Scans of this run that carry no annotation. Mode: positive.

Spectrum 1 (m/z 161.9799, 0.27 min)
60.0812, int 3; 84.0444, int 2; 102.0549, int 3; 102.0911, int 2; 103.0390, int 3; 133.0345, int 2; 138.9636, int 6; 156.9746, int 100; 157.9754, int 7

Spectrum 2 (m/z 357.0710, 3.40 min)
123.0413, int 7; 290.2802, int 5; 339.0604, int 100; 340.0624, int 12; 357.0717, int 33

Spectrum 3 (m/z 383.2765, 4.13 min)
197.1147, int 4; 301.7937, int 3; 383.2768, int 100

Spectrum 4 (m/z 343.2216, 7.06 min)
51.6105, int 5; 52.4379, int 6; 66.6489, int 7; 343.2224, int 100

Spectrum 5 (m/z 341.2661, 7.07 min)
80.0285, int 5; 142.1246, int 6; 183.8484, int 7; 209.0787, int 6; 341.2657, int 100

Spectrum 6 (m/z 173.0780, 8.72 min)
63.0486, int 6; 65.0331, int 5; 96.1204, int 7; 100.1120, int 13; 149.9404, int 10; 161.1535, int 7; 173.0790, int 100

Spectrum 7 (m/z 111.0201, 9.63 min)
55.0547, int 80; 68.0581, int 39; 69.0452, int 58; 83.0599, int 38; 88.0044, int 58; 91.0540, int 48; 93.0447, int 61; 93.0698, int 100; 94.0397, int 55

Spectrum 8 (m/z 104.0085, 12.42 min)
60.9869, int 8; 78.9972, int 18; 84.9598, int 4; 97.0076, int 100; 99.0033, int 6

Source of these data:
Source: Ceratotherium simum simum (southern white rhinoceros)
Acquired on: Q Exactive
Extract: methanol-water (1:1)
Health: healthy
Setting: zoo
Method: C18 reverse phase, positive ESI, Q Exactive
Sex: female
Latitude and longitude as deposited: 32.88 N, 117.23 W
Material: feces
Project: SD Zoo - Rhino fecal samples 2019
